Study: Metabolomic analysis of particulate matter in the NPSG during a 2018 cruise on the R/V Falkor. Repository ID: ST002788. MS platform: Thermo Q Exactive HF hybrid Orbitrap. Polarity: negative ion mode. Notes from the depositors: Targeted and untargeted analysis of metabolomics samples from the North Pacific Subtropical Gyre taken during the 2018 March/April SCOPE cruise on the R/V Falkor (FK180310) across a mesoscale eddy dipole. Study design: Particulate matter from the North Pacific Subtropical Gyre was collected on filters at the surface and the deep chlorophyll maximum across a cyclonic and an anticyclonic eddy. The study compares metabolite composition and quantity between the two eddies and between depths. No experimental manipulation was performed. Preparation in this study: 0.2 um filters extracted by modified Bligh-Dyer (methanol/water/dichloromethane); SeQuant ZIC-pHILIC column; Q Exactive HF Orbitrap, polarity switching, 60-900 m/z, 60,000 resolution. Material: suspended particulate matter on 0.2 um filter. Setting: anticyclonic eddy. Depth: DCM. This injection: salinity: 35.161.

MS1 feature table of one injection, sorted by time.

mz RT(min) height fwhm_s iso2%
91.021 20.88 1.7e5 23 -
133.051 20.90 5.8e5 7 -
652.817 20.90 3.5e5 29 -
752.757 20.90 3.3e5 18 -
284.898 20.90 3.2e5 38 -
99.019 20.90 2.7e5 11 -
825.059 20.90 1.9e5 8 -
564.797 20.90 1.7e5 20 -
727.755 20.91 3.9e5 30 -
356.873 20.93 4.0e5 51 -
704.768 20.93 3.8e5 6 -
470.838 20.93 3.4e5 29 -
61.009 20.93 2.2e5 10 -
514.820 20.93 2.0e5 9 -
363.860 20.93 1.6e5 9 -
227.315 20.94 3.9e5 36 -
82.974 20.94 3.0e5 44 -
60.957 20.94 3.0e5 33 -
273.925 20.94 2.2e5 21 -
397.860 20.96 5.1e5 14 -
381.880 20.96 4.7e5 51 -
182.931 20.97 5.1e5 31 -
503.824 20.97 4.9e5 38 -
780.746 20.97 3.7e5 4 -
146.035 20.97 3.5e5 7 -
60.947 20.97 2.9e5 15 -
708.270 20.97 2.5e5 13 -
606.787 20.97 1.7e5 4 -
198.078 20.97 1.3e5 17 -
390.870 20.99 3.0e5 8 -
246.904 20.99 2.8e5 44 -
705.798 20.99 2.4e5 13 -
101.034 20.99 2.2e5 6 -
186.972 20.99 1.9e5 8 -
629.778 20.99 1.9e5 9 -
160.949 21.00 5.7e5 38 -
409.854 21.00 4.6e5 38 -
357.885 21.00 3.3e5 29 -
149.046 21.00 3.3e5 23 -
458.831 21.00 3.3e5 32 -
186.078 21.00 3.1e5 12 -
352.867 21.00 2.9e5 11 -
732.764 21.00 2.8e5 4 -
206.911 21.00 2.7e5 20 -
90.009 21.02 4.4e5 12 -
202.073 21.02 4.3e5 6 -
173.046 21.02 3.3e5 12 -
349.884 21.02 3.0e5 15 -
794.729 21.02 2.8e5 8 -
335.398 21.02 2.8e5 18 -
805.737 21.02 2.7e5 9 -
135.944 21.02 2.1e5 6 -
210.078 21.02 1.9e5 7 -
375.376 21.02 1.6e5 6 -
171.960 21.03 4.9e5 10 -
463.351 21.03 2.4e5 57 -
885.693 21.03 2.4e5 10 -
255.233 21.03 2.1e5 26 -
351.874 21.05 2.4e5 20 -
80.916 21.05 1.3e5 4 -
61.017 21.06 4.7e5 14 -
780.232 21.06 2.3e5 11 -
187.062 21.07 3.7e5 28 -
237.932 21.07 3.4e5 43 -
822.753 21.07 3.2e5 4 -
694.264 21.07 3.1e5 10 -
164.046 21.07 2.8e5 13 -
133.040 21.07 2.8e5 11 -
514.819 21.07 2.4e5 7 -
410.867 21.07 2.2e5 9 -
457.838 21.07 1.7e5 11 -
364.873 21.09 5.5e5 30 -
674.773 21.09 5.4e5 6 -
641.781 21.09 4.5e5 40 -
702.096 21.09 3.2e5 15 -
588.299 21.09 3.2e5 4 -
376.907 21.09 3.0e5 18 -
369.386 21.09 2.6e5 36 -
817.398 21.09 2.3e5 10 -
841.707 21.09 2.0e5 12 -
689.101 21.09 2.0e5 7 -
418.841 21.10 3.2e5 50 -
114.935 21.10 3.0e5 62 -
310.935 21.10 2.9e5 16 -
681.753 21.10 2.6e5 12 -
724.774 21.10 2.5e5 11 -
363.860 21.10 1.7e5 6 -
602.806 21.12 3.9e5 7 -
768.739 21.12 3.5e5 40 -
227.316 21.12 3.5e5 10 -
496.338 21.12 3.4e5 9 -
568.304 21.12 3.2e5 28 -
462.868 21.12 3.1e5 60 -
780.739 21.12 3.1e5 7 -
507.334 21.12 2.9e5 27 -
674.268 21.13 4.4e5 12 -
790.073 21.13 3.9e5 10 -
704.107 21.13 2.9e5 13 -
311.881 21.13 2.2e5 10 -
81.990 21.13 2.0e5 10 -
